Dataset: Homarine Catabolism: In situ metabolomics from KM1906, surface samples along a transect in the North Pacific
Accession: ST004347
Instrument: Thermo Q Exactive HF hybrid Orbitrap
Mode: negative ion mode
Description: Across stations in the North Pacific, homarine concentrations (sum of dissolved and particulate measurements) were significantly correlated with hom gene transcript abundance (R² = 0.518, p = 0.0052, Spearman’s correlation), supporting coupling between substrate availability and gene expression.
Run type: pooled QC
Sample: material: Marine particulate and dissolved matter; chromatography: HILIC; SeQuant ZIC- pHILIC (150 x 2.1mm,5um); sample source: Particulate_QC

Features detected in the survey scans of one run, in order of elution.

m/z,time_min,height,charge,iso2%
143.070,5.77,5.8e4,-,-
265.157,5.78,6.7e4,-,-
188.092,5.79,7.7e4,-,-
285.271,5.79,5.7e4,-,-
251.079,5.81,2.1e5,-,-
61.001,5.84,2.8e5,-,-
93.017,5.84,6.9e4,-,-
279.039,5.86,1.9e5,-,-
265.044,5.86,7.8e4,-,-
157.086,5.86,6.7e4,-,-
328.045,5.86,6.5e4,-,-
141.030,5.86,5.8e4,-,-
109.040,5.87,3.1e5,-,-
107.035,5.87,2.8e5,-,-
82.040,5.87,1.8e5,-,-
105.045,5.87,1.2e5,-,-
145.051,5.87,1.0e5,-,-
81.045,5.87,8.7e4,-,-
150.066,5.87,5.4e4,-,-
306.058,5.89,3.3e5,-,-
132.056,5.89,2.5e5,-,-
91.029,5.89,2.1e5,-,-
121.051,5.89,1.2e5,-,-
65.997,5.89,1.2e5,-,-
65.013,5.89,1.2e5,-,-
68.013,5.89,1.1e5,-,-
92.024,5.89,1.1e5,-,-
120.056,5.89,1.0e5,-,-
118.040,5.89,8.7e4,-,-
265.148,5.89,7.9e4,-,-
326.188,5.89,7.5e4,-,-
99.019,5.89,6.2e4,-,-
199.037,5.89,6.0e4,-,-
157.051,5.89,5.3e4,-,-
214.081,5.90,3.9e5,-,-
163.061,5.92,5.6e4,-,-
269.946,5.93,5.2e4,-,-
140.985,5.95,2.6e5,-,-
474.286,5.95,1.1e5,-,-
61.017,5.96,1.7e5,-,-
101.023,5.98,1.3e5,-,-
281.036,5.98,7.1e4,-,-
129.091,6.01,2.1e5,-,-
212.019,6.01,1.2e5,-,-
192.911,6.04,5.5e4,-,-
253.217,6.06,7.8e4,-,-
112.022,6.07,5.8e4,-,-
111.936,6.07,5.7e4,-,-
122.071,6.12,5.2e4,-,-
227.059,6.13,1.1e5,-,-
169.098,6.13,9.3e4,-,-
212.236,6.13,7.5e4,-,-
136.051,6.13,7.3e4,-,-
210.931,6.15,9.2e4,-,-
115.003,6.15,7.8e4,-,-
173.081,6.15,6.0e4,-,-
199.007,6.18,1.0e5,-,-
238.127,6.20,9.4e4,-,-
244.130,6.20,5.9e4,-,-
107.035,6.23,3.1e5,-,-
300.979,6.23,1.3e5,-,-
82.040,6.23,1.2e5,-,-
122.966,6.23,8.1e4,-,-
87.008,6.23,7.5e4,-,-
81.045,6.23,6.6e4,-,-
95.024,6.23,6.6e4,-,-
99.019,6.23,6.0e4,-,-
298.914,6.24,1.1e5,-,-
234.932,6.24,7.5e4,-,-
292.192,6.24,7.4e4,-,-
93.018,6.24,6.7e4,-,-
276.932,6.24,5.6e4,-,-
272.883,6.26,1.7e5,-,-
188.092,6.27,7.0e4,-,-
157.086,6.27,5.5e4,-,-
65.997,6.29,1.0e5,-,-
227.063,6.29,8.1e4,-,-
228.070,6.29,7.5e4,-,-
109.040,6.30,2.4e5,-,-
310.902,6.30,1.8e5,-,-
194.939,6.30,1.5e5,-,-
145.051,6.30,7.1e4,-,-
134.035,6.30,6.6e4,-,-
148.051,6.30,6.4e4,-,-
68.024,6.30,5.9e4,-,-
88.039,6.30,5.7e4,-,-
143.070,6.32,7.0e4,-,-
215.082,6.32,6.0e4,-,-
141.000,6.33,2.6e5,-,-
171.066,6.33,6.4e4,-,-
201.113,6.37,7.9e4,-,-
474.843,6.37,5.5e4,-,-
235.953,6.38,3.4e5,-,-
335.902,6.38,5.2e4,-,-
112.998,6.40,7.5e4,-,-
212.132,6.41,1.3e5,-,-
155.946,6.41,1.1e5,-,-
411.090,6.41,8.0e4,-,-
212.017,6.44,1.2e5,-,-
171.102,6.44,5.9e4,-,-
234.932,6.44,5.3e4,-,-
61.001,6.46,1.8e5,-,-
227.063,6.46,7.2e4,-,-
292.892,6.48,1.4e5,-,-
185.154,6.48,7.4e4,-,-
350.861,6.48,5.8e4,-,-
211.912,6.49,1.5e5,-,-
68.013,6.49,1.1e5,-,-
286.912,6.49,1.0e5,-,-
212.235,6.49,9.3e4,-,-
257.925,6.49,5.8e4,-,-
174.954,6.51,1.9e5,-,-
61.017,6.51,1.5e5,-,-
114.018,6.51,7.0e4,-,-
157.086,6.51,5.7e4,-,-
232.924,6.52,3.7e5,-,-
313.931,6.52,2.0e5,-,-
208.934,6.52,1.9e5,-,-
169.097,6.52,9.4e4,-,-
101.060,6.54,3.5e5,-,-
173.957,6.54,2.9e5,-,-
195.905,6.54,1.2e5,-,-
233.924,6.54,7.6e4,-,-
414.876,6.54,5.6e4,-,-
114.935,6.55,2.4e5,-,-
117.928,6.57,1.1e5,-,-
81.045,6.57,5.3e4,-,-
159.077,6.58,1.3e5,-,-
95.975,6.60,1.9e5,-,-
115.003,6.60,9.2e4,-,-
228.070,6.62,6.8e4,-,-
93.044,6.62,6.6e4,-,-
474.286,6.62,6.3e4,-,-
159.066,6.62,5.3e4,-,-
135.035,6.63,6.1e4,-,-
88.987,6.63,5.5e4,-,-
160.061,6.66,1.1e5,-,-
87.008,6.68,6.7e4,-,-
161.045,6.68,6.2e4,-,-
226.083,6.69,3.8e5,-,-
175.061,6.71,8.8e4,-,-
65.013,6.72,1.6e5,-,-
120.056,6.72,1.5e5,-,-
136.051,6.72,9.9e4,-,-
148.051,6.72,9.8e4,-,-
121.051,6.72,9.4e4,-,-
144.957,6.72,9.2e4,-,-
163.061,6.74,9.4e4,-,-
227.086,6.74,5.7e4,-,-
109.040,6.75,3.8e5,-,-
132.056,6.75,3.3e5,-,-
91.029,6.75,3.1e5,-,-
145.051,6.75,2.0e5,-,-
92.024,6.75,1.9e5,-,-
68.013,6.75,1.8e5,-,-
105.045,6.75,1.7e5,-,-
110.035,6.75,1.7e5,-,-
82.040,6.75,1.6e5,-,-
65.997,6.75,1.5e5,-,-
171.066,6.75,1.4e5,-,-
82.029,6.75,1.3e5,-,-
150.066,6.75,1.2e5,-,-
134.035,6.75,1.2e5,-,-
111.055,6.75,8.0e4,-,-
117.055,6.75,5.4e4,-,-
146.972,6.77,1.5e5,-,-
157.086,6.77,8.4e4,-,-
272.972,6.78,2.3e5,-,-
146.024,6.78,8.5e4,-,-
227.063,6.80,9.2e4,-,-
131.090,6.84,9.4e4,-,-
306.942,6.84,8.2e4,-,-
335.115,6.84,7.9e4,-,-
93.017,6.86,7.5e4,-,-
95.983,6.89,1.1e5,-,-
112.998,6.89,5.5e4,-,-
61.001,6.90,2.4e5,-,-
114.935,6.90,1.9e5,-,-
150.016,6.90,1.2e5,-,-
214.081,6.92,4.0e5,1,-
81.045,6.93,6.1e4,-,-
300.979,6.95,2.2e5,-,-
114.935,6.95,1.6e5,-,-
182.048,6.95,9.4e4,-,-
471.943,6.95,9.3e4,-,-
241.217,6.95,6.7e4,-,-
283.130,6.96,3.4e5,-,-
276.016,6.96,1.1e5,-,-
129.055,6.96,8.5e4,-,-
336.079,6.96,7.3e4,-,-
61.017,6.98,2.3e5,-,-
212.236,6.98,1.1e5,-,-
125.990,6.99,2.5e5,-,-
122.966,6.99,6.4e4,-,-
88.987,6.99,6.2e4,-,-
151.062,7.01,2.4e5,-,-
188.092,7.01,9.1e4,-,-
227.060,7.01,8.7e4,-,-
81.952,7.01,6.2e4,-,-
128.993,7.01,5.4e4,-,-
